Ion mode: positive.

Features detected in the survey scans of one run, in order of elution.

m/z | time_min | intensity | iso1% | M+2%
186.956 | 11.17 | 4.5e1 | - | -
113.017 | 11.17 | 1.8e1 | - | -
521.341 | 11.19 | 4.3e1 | - | -
112.961 | 11.22 | 1.4e1 | - | -
165.982 | 11.23 | 1.5e1 | - | -
100.007 | 11.23 | 1.1e1 | - | -
113.962 | 11.26 | 6.7e1 | - | -
143.960 | 11.26 | 3.3e1 | - | -
139.986 | 11.26 | 4.3e1 | - | -
333.238 | 11.26 | 3.7e1 | - | -
117.958 | 11.26 | 1.1e1 | - | -
353.265 | 11.28 | 1.8e1 | - | -
111.518 | 11.29 | 3.2e1 | - | -
537.305 | 11.29 | 1.8e1 | - | -
165.988 | 11.29 | 1.0e1 | - | -
158.003 | 11.30 | 1.8e1 | - | -
157.084 | 11.30 | 1.3e1 | - | -
110.018 | 11.31 | 2.9e1 | - | -
579.278 | 11.31 | 1.7e1 | - | -
130.964 | 11.32 | 2.7e1 | - | -
527.237 | 11.32 | 2.4e1 | - | -
488.243 | 11.32 | 1.8e1 | - | -
117.962 | 11.34 | 1.2e1 | - | -
113.017 | 11.35 | 1.7e1 | - | -
157.080 | 11.35 | 1.3e1 | - | -
469.241 | 11.36 | 2.5e1 | - | -
154.982 | 11.37 | 1.4e1 | - | -
141.961 | 11.37 | 6.0e1 | - | -
165.985 | 11.38 | 1.3e1 | - | -
159.967 | 11.38 | 1.3e1 | - | -
469.126 | 11.38 | 1.1e1 | - | -
100.010 | 11.38 | 1.0e1 | - | -
543.323 | 11.38 | 1.0e1 | - | -
113.965 | 11.39 | 5.0e1 | - | -
470.228 | 11.40 | 1.2e1 | - | -
528.261 | 11.40 | 1.0e1 | - | -
101.508 | 11.40 | 1.0e1 | - | -
130.967 | 11.41 | 2.2e1 | - | -
619.249 | 11.42 | 1.3e1 | - | -
357.259 | 11.42 | 9.1e0 | - | -
335.261 | 11.42 | 4.1e1 | - | -
579.281 | 11.43 | 5.3e1 | 35 | -
333.240 | 11.43 | 4.8e1 | - | -
110.016 | 11.44 | 4.2e1 | - | -
144.982 | 11.45 | 1.4e1 | - | -
102.029 | 11.45 | 1.1e1 | - | -
601.250 | 11.46 | 1.6e1 | - | -
145.949 | 11.47 | 2.1e1 | - | -
635.207 | 11.48 | 1.5e1 | - | -
186.965 | 11.48 | 4.2e1 | - | -
139.986 | 11.49 | 4.2e1 | - | -
128.950 | 11.49 | 3.6e1 | - | -
115.963 | 11.49 | 2.8e1 | - | -
111.517 | 11.49 | 2.5e1 | - | -
261.223 | 11.49 | 1.3e1 | - | -
111.982 | 11.49 | 1.2e1 | - | -
112.515 | 11.50 | 1.6e1 | - | -
157.083 | 11.50 | 1.3e1 | - | -
487.249 | 11.51 | 6.4e1 | - | -
469.237 | 11.51 | 3.8e1 | - | -
527.234 | 11.51 | 3.7e1 | - | -
532.347 | 11.51 | 1.8e1 | - | -
500.273 | 11.52 | 1.7e1 | - | -
141.958 | 11.53 | 4.4e1 | - | -
523.344 | 11.53 | 1.2e1 | - | -
157.999 | 11.53 | 1.2e1 | - | -
522.332 | 11.54 | 6.4e1 | - | -
100.009 | 11.54 | 1.5e1 | - | -
480.284 | 11.55 | 1.8e1 | - | -
528.248 | 11.55 | 1.3e1 | - | -
258.883 | 11.56 | 1.1e1 | - | -
488.258 | 11.57 | 1.8e1 | - | -
113.020 | 11.57 | 1.5e1 | - | -
561.166 | 11.57 | 1.1e1 | - | -
469.230 | 11.58 | 3.8e1 | - | -
532.348 | 11.58 | 1.9e1 | - | -
335.256 | 11.59 | 5.0e1 | - | -
542.313 | 11.59 | 3.8e1 | - | -
158.003 | 11.59 | 1.0e1 | - | -
527.224 | 11.59 | 3.7e1 | - | -
139.990 | 11.59 | 3.3e1 | - | -
157.078 | 11.59 | 1.1e1 | - | -
113.964 | 11.60 | 5.1e1 | - | -
112.516 | 11.60 | 1.4e1 | - | -
112.960 | 11.60 | 1.2e1 | - | -
130.966 | 11.61 | 2.4e1 | - | -
101.073 | 11.61 | 1.2e1 | - | -
542.326 | 11.63 | 3.6e1 | 39 | -
100.011 | 11.63 | 1.3e1 | - | -
619.252 | 11.64 | 2.3e1 | - | -
452.243 | 11.64 | 3.7e1 | - | -
100.009 | 11.64 | 1.5e1 | - | -
156.989 | 11.64 | 1.3e1 | - | -
288.628 | 11.64 | 1.1e1 | - | -
571.453 | 11.64 | 9.1e0 | - | -
111.518 | 11.65 | 4.2e1 | - | -
113.016 | 11.66 | 2.3e1 | - | -
579.272 | 11.67 | 4.5e1 | - | -
538.296 | 11.67 | 2.9e1 | - | -
137.967 | 11.67 | 1.2e1 | - | -
579.282 | 11.68 | 4.5e1 | 32 | -
601.256 | 11.68 | 1.7e1 | - | -
633.208 | 11.68 | 1.5e1 | - | -
111.520 | 11.70 | 2.8e1 | - | -
101.070 | 11.70 | 1.6e1 | - | -
111.978 | 11.70 | 1.5e1 | - | -
139.985 | 11.71 | 4.3e1 | - | -
186.961 | 11.72 | 4.6e1 | - | -
140.996 | 11.72 | 2.8e1 | - | -
100.012 | 11.74 | 1.5e1 | - | -
184.978 | 11.75 | 2.7e1 | - | -
165.985 | 11.75 | 2.0e1 | - | -
157.080 | 11.76 | 1.5e1 | - | -
112.962 | 11.77 | 1.4e1 | - | -
139.984 | 11.78 | 4.1e1 | - | -
184.983 | 11.81 | 4.2e1 | - | -
140.992 | 11.81 | 2.1e1 | - | -
125.973 | 11.82 | 1.0e1 | - | -
141.959 | 11.83 | 6.5e1 | - | -
489.256 | 11.83 | 3.7e1 | - | -
100.007 | 11.83 | 1.4e1 | - | -
128.948 | 11.84 | 2.2e1 | - | -
145.943 | 11.84 | 2.2e1 | - | -
471.243 | 11.84 | 2.0e1 | - | -
497.330 | 11.85 | 9.1e0 | - | -
335.254 | 11.86 | 2.8e1 | - | -
140.962 | 11.86 | 1.3e1 | - | -
130.966 | 11.87 | 2.7e1 | - | -
169.976 | 11.87 | 1.6e1 | - | -
522.278 | 11.89 | 5.4e1 | - | -
523.268 | 11.89 | 1.6e1 | - | -
507.262 | 11.90 | 1.9e1 | - | -
157.080 | 11.90 | 1.1e1 | - | -
454.280 | 11.90 | 1.1e1 | - | -
529.249 | 11.92 | 2.5e1 | - | -
503.346 | 11.92 | 1.1e1 | - | -
158.963 | 11.93 | 6.3e1 | - | -
143.958 | 11.94 | 4.0e1 | - | -
496.336 | 11.94 | 3.4e1 | - | -
313.914 | 11.94 | 1.0e1 | - | -
115.961 | 11.95 | 2.9e1 | - | -
322.293 | 11.95 | 1.0e1 | - | -
415.302 | 11.97 | 2.9e1 | - | -
396.330 | 11.97 | 2.8e1 | - | -
507.266 | 11.97 | 2.4e1 | - | -
169.971 | 11.97 | 1.1e1 | - | -
128.950 | 11.97 | 3.5e1 | - | -
130.962 | 11.97 | 1.8e1 | - | -
110.017 | 11.98 | 3.9e1 | - | -
484.384 | 11.98 | 3.2e1 | - | -
366.317 | 11.98 | 2.6e1 | - | -
157.077 | 11.98 | 1.4e1 | - | -
542.411 | 11.98 | 1.0e1 | - | -
143.961 | 11.99 | 4.4e1 | - | -
471.253 | 11.99 | 1.8e1 | - | -
124.962 | 11.99 | 1.1e1 | - | -
499.392 | 11.99 | 9.8e0 | - | -
433.221 | 12.00 | 1.0e1 | - | -
139.987 | 12.01 | 5.8e1 | - | -
528.402 | 12.01 | 2.7e1 | - | -
528.414 | 12.02 | 2.6e1 | - | -
314.232 | 12.02 | 1.3e1 | - | -
143.067 | 12.02 | 9.1e0 | - | -
402.290 | 12.03 | 4.1e1 | - | -
336.282 | 12.03 | 2.8e1 | - | -
142.960 | 12.03 | 1.1e1 | - | -
137.962 | 12.03 | 1.0e1 | - | -
423.326 | 12.03 | 3.0e1 | - | -
100.011 | 12.03 | 1.5e1 | - | -
144.977 | 12.03 | 1.0e1 | - | -
138.985 | 12.04 | 1.1e1 | - | -
125.965 | 12.05 | 1.3e1 | - | -
154.962 | 12.05 | 1.2e1 | - | -
291.252 | 12.06 | 2.4e1 | - | -
158.963 | 12.07 | 6.3e1 | - | -
358.265 | 12.07 | 3.8e1 | - | -
112.959 | 12.07 | 1.3e1 | - | -
157.081 | 12.07 | 1.2e1 | - | -
141.958 | 12.08 | 4.9e1 | - | -
489.334 | 12.08 | 4.7e1 | - | -
182.969 | 12.08 | 3.4e1 | - | -
579.281 | 12.08 | 3.2e1 | - | -
533.358 | 12.08 | 2.7e1 | - | -
577.394 | 12.08 | 2.0e1 | - | -
446.317 | 12.09 | 3.1e1 | - | -
165.988 | 12.09 | 1.5e1 | - | -
393.323 | 12.09 | 1.3e1 | - | -
411.344 | 12.09 | 1.1e1 | - | -
497.345 | 12.10 | 5.0e1 | - | -
440.357 | 12.10 | 4.7e1 | - | -
528.408 | 12.10 | 2.7e1 | - | -
484.377 | 12.11 | 4.2e1 | - | -
223.985 | 12.11 | 1.5e1 | - | -
100.011 | 12.11 | 1.4e1 | - | -
379.304 | 12.12 | 5.5e1 | - | -
503.358 | 12.12 | 1.0e1 | - | -
101.962 | 12.12 | 9.7e0 | - | -
113.963 | 12.13 | 5.6e1 | - | -
143.070 | 12.13 | 1.2e1 | - | -
402.296 | 12.14 | 3.8e1 | - | -
